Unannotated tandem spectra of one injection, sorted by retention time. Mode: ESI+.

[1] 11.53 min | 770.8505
strong (>30%): 226.951 362.926 430.914
medium (5-30%): 133.002 158.966 227.960 266.996 363.935 364.941 432.926 434.227 488.897
weak (<5%): 265.961 296.952 431.911 568.098 568.810 710.382

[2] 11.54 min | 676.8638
strong (>30%): 200.954 226.951 336.928
medium (5-30%): 129.990 132.993 159.968 161.022 201.953 236.139 265.964 270.977 294.939 336.222 355.946 378.882 404.918 427.144 619.839

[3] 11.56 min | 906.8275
strong (>30%): 226.952 362.930 430.913 498.909 566.895
medium (5-30%): 158.966 200.959 243.946 413.265 431.006 431.914 435.954 472.902 499.908 521.917 634.870 635.896 702.863

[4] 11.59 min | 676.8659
strong (>30%): 226.951 265.960 270.979 336.931 404.909 472.898
medium (5-30%): 158.965 200.953 268.962 294.949 338.981 362.922 379.068 401.928 406.957 499.924 540.900 638.880

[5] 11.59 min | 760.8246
strong (>30%): 226.951 352.896 362.923 420.887
medium (5-30%): 158.966 216.921 243.940 265.953 282.964 286.039 342.874 354.886 406.965 422.884 430.914 472.899 570.325 584.841

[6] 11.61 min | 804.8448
strong (>30%): 226.951
medium (5-30%): 135.001 158.965 200.947 242.928 294.944 362.925 363.936 447.889 469.934 472.902 498.903 520.404 530.881 566.895 669.164 731.833 770.846

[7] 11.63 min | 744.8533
strong (>30%): 226.952 336.931 362.924 404.920 469.930 472.903 540.886 608.878
medium (5-30%): 186.124 200.950 242.925 265.984 294.938 406.959 430.917 516.919 650.828 709.389

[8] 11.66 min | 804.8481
strong (>30%): 226.952
medium (5-30%): 90.979 135.002 216.905 281.954 336.924 375.940 446.893 498.900 514.903 532.871 532.899 602.883 668.164 702.842 730.876 770.846 771.885

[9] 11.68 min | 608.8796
strong (>30%): 200.953 226.951
medium (5-30%): 134.997 147.067 158.969 175.963 201.957 205.051 221.082 239.098 265.961 268.940 270.978 336.930 355.071 356.077 400.982 606.384

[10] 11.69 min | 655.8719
strong (>30%): 226.953 362.923
medium (5-30%): 135.002 158.971 159.973 301.138 333.884 336.953 371.270 404.912 420.899 430.918 472.902 493.003 544.555 560.082 589.138 653.440

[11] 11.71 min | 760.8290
strong (>30%): 226.953 336.924
medium (5-30%): 158.965 200.956 227.957 283.048 286.922 319.112 352.901 353.922 354.900 394.892 406.958 420.886 430.920 476.823 488.865 608.874

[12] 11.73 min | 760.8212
strong (>30%): 216.925 226.953
medium (5-30%): 147.009 200.953 218.918 253.246 265.962 271.126 284.912 285.931 294.934 336.923 352.899 354.891 362.930 406.937 430.909 475.281

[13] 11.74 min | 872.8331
strong (>30%): 226.950 430.905 498.906
medium (5-30%): 158.962 200.962 229.016 242.921 294.943 444.854 491.921 540.872 568.871 585.057 666.837 690.828 770.825 807.547 870.684

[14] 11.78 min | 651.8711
strong (>30%): 226.952
medium (5-30%): 160.966 200.951 207.962 227.966 242.926 243.936 244.983 265.966 283.252 298.921 399.278 435.186 449.112 468.852 472.925 492.840 620.409

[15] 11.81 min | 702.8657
strong (>30%): 226.951
medium (5-30%): 158.965 228.956 294.939 362.924 430.913
weak (<5%): 161.024 227.956 248.951 253.173 282.144 406.954 454.531 498.894 500.975 519.101 587.858 601.124

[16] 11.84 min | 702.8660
strong (>30%): 226.952
medium (5-30%): 158.963 294.941 362.929 430.915
weak (<5%): 200.960 207.105 216.925 227.956 276.940 352.893 363.934 433.099 479.190 489.293 498.908 541.988 613.868

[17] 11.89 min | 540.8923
strong (>30%): 200.952 226.955
medium (5-30%): 129.987 132.990 135.004 150.123 158.965 197.976 198.930 201.958 202.995 209.077 211.096 242.930 264.132 270.969 336.937 353.094

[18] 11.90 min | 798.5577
strong (>30%): 136.112
medium (5-30%): 137.114 158.964 226.951 362.928 363.935 470.792 556.864
weak (<5%): 120.081 121.090 320.970 329.241 336.921 430.911 430.997 502.870 529.028 685.436

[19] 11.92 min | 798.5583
strong (>30%): 136.112
medium (5-30%): 122.092 133.080 136.135 137.116 150.014 158.965 200.954 216.930 226.954 243.946 274.201 301.213 336.934 366.903 498.903 685.426 686.420

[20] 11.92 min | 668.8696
strong (>30%): 226.951 362.924
medium (5-30%): 158.966 200.951 201.961 258.918 259.928 326.898 328.891 394.879 422.888 430.913 462.187 466.845 567.889 582.845 610.396 666.591

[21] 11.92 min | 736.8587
strong (>30%): 226.954
medium (5-30%): 135.007 158.961 270.988 350.023 362.926 394.891 430.909 464.897 472.889 524.178 530.403 531.857 566.882 603.268 733.632 734.368 734.683

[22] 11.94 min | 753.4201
strong (>30%): 685.438 686.442 710.393
medium (5-30%): 129.988 226.953 240.187 242.915 345.281 366.149 411.858 464.891 529.500 572.890 676.870 687.451 709.376 711.401 712.412

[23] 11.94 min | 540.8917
strong (>30%): 200.953 226.951
medium (5-30%): 129.988 134.997 158.966 161.017 174.054 197.974 198.955 201.956 202.987 244.982 268.941 299.295 313.262 387.323 393.185 539.328

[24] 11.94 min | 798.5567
strong (>30%): 136.113 226.952
medium (5-30%): 121.089 137.114 158.962 216.928 309.998 337.925 364.931 369.198 420.992 461.909 473.894 540.891 624.868 659.605 686.473 742.304

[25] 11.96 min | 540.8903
strong (>30%): 200.953
medium (5-30%): 123.117 129.988 130.994 132.979 135.005 158.965 162.947 201.959 203.066 226.950 230.929 244.982 265.960 270.978 335.204 366.907 538.334

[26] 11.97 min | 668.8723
strong (>30%): 158.964 226.952 362.929 430.920 566.878
medium (5-30%): 177.084 227.962 327.009 336.941 393.039 398.844 498.906 522.298 570.892 607.297 616.350 638.840 666.564

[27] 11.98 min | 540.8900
strong (>30%): 200.953
medium (5-30%): 135.004 136.011 151.135 158.962 197.979 201.955 263.140 267.058 270.985 277.179 296.997 335.128 382.980 402.848 505.811 507.796 538.810

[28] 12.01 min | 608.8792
strong (>30%): 200.952 226.951
medium (5-30%): 90.981 135.002 137.018 158.962 181.079 227.960 230.938 231.938 246.158 249.155 265.968 336.928 339.185 362.934 435.335 473.084

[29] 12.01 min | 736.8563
strong (>30%): 226.953 362.929 702.865
medium (5-30%): 135.008 174.932 218.917 365.974 404.917 422.897 430.910 447.894 464.883 466.223 495.427 566.880 598.850 689.527 728.182

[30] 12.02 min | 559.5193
strong (>30%): 158.961 218.916 226.953 559.519
medium (5-30%): 132.988 200.948 216.922 218.111 352.891 357.145 358.143 362.934 366.916 373.213 419.307 430.246 528.805 557.452

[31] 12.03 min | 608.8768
strong (>30%): 200.952 265.961 336.927 404.915
medium (5-30%): 135.052 216.919 226.947 235.146 268.960 314.033 401.931 406.939 461.238 469.942 470.935 472.905 606.577 607.327

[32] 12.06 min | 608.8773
strong (>30%): 200.952
medium (5-30%): 106.967 129.984 135.001 158.964 221.083 226.954 242.924 243.942 249.064 268.935 270.978 336.923 342.222 488.883 506.325 537.272 591.046

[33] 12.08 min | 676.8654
strong (>30%): 226.949 336.927 540.889
medium (5-30%): 134.999 158.964 200.953 268.953 294.946 338.960 339.973 404.917 406.949 430.928 432.958 472.904 473.909 586.536 617.284

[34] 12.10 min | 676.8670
strong (>30%): 200.953 226.950 336.930 362.939 404.916 472.898
medium (5-30%): 158.965 265.964 268.943 270.974 272.011 401.940 404.040 430.917 540.902 583.917 607.921 608.893

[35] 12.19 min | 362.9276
strong (>30%): 158.965
medium (5-30%): 90.977 159.136 159.968 161.090 162.001 165.131 205.984 212.058 224.750 226.954 230.056 232.062 241.061 256.108 357.082 361.204 361.250

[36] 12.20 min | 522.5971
strong (>30%): 522.599
medium (5-30%): 158.964 163.066 200.957 202.962 202.987 226.953 230.930 249.913 255.119 270.979 282.282 304.970 305.206 342.949 384.134 385.182 433.365

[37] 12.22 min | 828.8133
strong (>30%): 226.955 336.924 352.897 354.890 362.928 420.892 472.916 556.851
medium (5-30%): 158.965 216.934 265.992 284.919 430.907 497.108 498.918 502.895 557.864 570.874

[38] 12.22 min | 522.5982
strong (>30%): 522.594
medium (5-30%): 158.960 200.949 226.244 226.953 227.786 231.059 232.902 298.907 368.013 392.925 395.252 420.886 458.183 465.531 501.319 520.377 520.590

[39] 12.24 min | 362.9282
strong (>30%): 158.964 226.952
medium (5-30%): 90.978 159.967 163.081 164.993 179.147 214.166 230.058 232.060 269.307 284.134 303.262 305.098 305.171 346.280 360.357 361.226

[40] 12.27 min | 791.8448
strong (>30%): 226.951 362.922
medium (5-30%): 158.969 270.985 294.948 295.976 403.288 414.200 430.916 473.916 491.056 516.932 540.914 543.927 703.857 741.898 744.868 746.888

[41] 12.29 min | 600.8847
strong (>30%): 150.128 226.952 362.930 430.912
medium (5-30%): 55.063 158.963 190.930 270.988 304.094 326.902 364.939 472.907 498.910 509.830 566.898 567.875 598.406 598.882

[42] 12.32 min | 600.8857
strong (>30%): 158.966 226.952 362.928
medium (5-30%): 144.929 159.968 190.917 200.952 243.943 270.971 272.918 327.225 329.240 386.841 398.232 406.893 430.920 437.942 570.890

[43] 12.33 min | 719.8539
strong (>30%): 158.964 200.952 226.953 243.944 362.927
medium (5-30%): 175.976 242.924 244.979 294.943 312.941 332.956 378.918 430.925 446.910 451.168 469.037 595.545 688.439

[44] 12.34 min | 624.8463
strong (>30%): 200.955 216.924 226.951
medium (5-30%): 134.997 158.963 197.971 225.885 227.955 228.952 230.068 285.161 288.927 310.019 336.928 340.340 353.035 369.894 621.400

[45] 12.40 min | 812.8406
strong (>30%): 150.129 226.950 401.934 537.907 540.894 608.878
medium (5-30%): 151.130 294.939 336.923 362.924 379.905 430.927 469.928 472.897 511.915 514.861 610.896 678.896

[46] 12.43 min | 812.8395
strong (>30%): 150.128 226.951 472.908 498.891 540.894
medium (5-30%): 135.043 174.943 200.948 256.982 268.945 294.942 362.929 404.927 430.915 470.951 471.809 608.882 679.442

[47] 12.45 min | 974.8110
strong (>30%): 226.951 362.926 430.914 498.902 566.893 634.872 702.869
medium (5-30%): 158.962 227.924 294.941 364.933 431.915 489.875 567.891 635.877 637.850 650.863 763.822

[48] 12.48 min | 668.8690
strong (>30%): 226.953 362.928 430.913
medium (5-30%): 150.126 158.961 216.945 227.953 380.941 397.045 401.184 404.908 498.907 499.896 532.141 566.884 570.856 598.842 640.853

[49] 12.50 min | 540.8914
strong (>30%): 135.003 200.952
medium (5-30%): 120.005 129.986 132.987 158.962 226.953 228.961 242.949 269.117 270.980 311.942 336.945 366.902 383.961 407.170 539.307 539.314

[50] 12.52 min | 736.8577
strong (>30%): 226.951 362.925 566.899
medium (5-30%): 90.973 207.965 270.975 401.974 430.915 461.871 464.016 465.217 498.902 566.892 567.892 598.867 634.872 702.854 706.488

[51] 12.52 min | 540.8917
strong (>30%): 158.962 200.953
medium (5-30%): 115.071 129.987 135.005 201.049 202.950 203.072 226.960 243.946 265.963 307.159 333.203 336.930 342.314 386.184 411.200 538.597

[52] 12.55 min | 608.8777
strong (>30%): 200.951 226.951 336.928 404.911
medium (5-30%): 115.075 125.021 158.963 265.962 331.259 338.932 362.921 379.925 401.931 403.964 436.265 447.906 472.896 606.401

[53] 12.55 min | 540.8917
strong (>30%): 129.988 135.004 200.952 226.952 270.985
medium (5-30%): 90.977 108.948 133.004 151.037 158.962 201.957 230.923 243.943 268.961 327.100 358.911 538.792 540.886

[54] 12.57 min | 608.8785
strong (>30%): 200.953 226.952 336.930 404.916
medium (5-30%): 158.967 191.035 201.953 243.928 265.963 268.964 270.980 307.313 362.928 404.965 406.953 446.901 472.896 515.901

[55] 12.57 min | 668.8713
strong (>30%): 226.952 362.927 430.914
medium (5-30%): 200.957 238.992 294.936 363.929 375.936 397.907 398.054 431.930 464.909 465.214 498.897 500.967 505.870 566.889 599.146

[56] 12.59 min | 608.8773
strong (>30%): 200.954 265.965 336.929 404.916
medium (5-30%): 133.988 158.967 182.117 226.955 268.949 270.982 362.927 393.185 406.961 430.916 431.928 472.922 529.867 540.889

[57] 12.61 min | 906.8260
strong (>30%): 226.948 362.934 430.916 498.909 566.889 634.883 702.863 770.845 838.843
medium (5-30%): 158.968 430.960 459.257 472.932 499.912 540.890 635.871 677.885 703.854

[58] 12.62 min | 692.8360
strong (>30%): 216.923 226.953
medium (5-30%): 134.998 158.965 218.920 270.981 352.895 354.888 362.929 404.915 411.208 425.171 434.890 489.055 498.870 556.817 560.835 652.854

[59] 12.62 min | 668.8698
strong (>30%): 226.952 362.930 430.914 498.901
medium (5-30%): 158.963 228.953 241.101 242.053 242.933 336.930 438.913 566.886 566.979 570.871 570.909 654.875 666.394 666.446

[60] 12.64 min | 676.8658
strong (>30%): 200.953 226.952 270.980 336.927
medium (5-30%): 158.965 177.107 197.976 242.931 265.962 268.934 298.965 362.918 404.910 430.912 446.893 449.951 457.420 674.433

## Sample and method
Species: Acropora yongei
Acquired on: maXis
Study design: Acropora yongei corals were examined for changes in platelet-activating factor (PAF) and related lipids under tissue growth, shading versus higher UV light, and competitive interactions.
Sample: extract: 70% methanol; method: C18 UPLC, positive ESI, maXis Q-TOF; material: coral tissue extract
Study: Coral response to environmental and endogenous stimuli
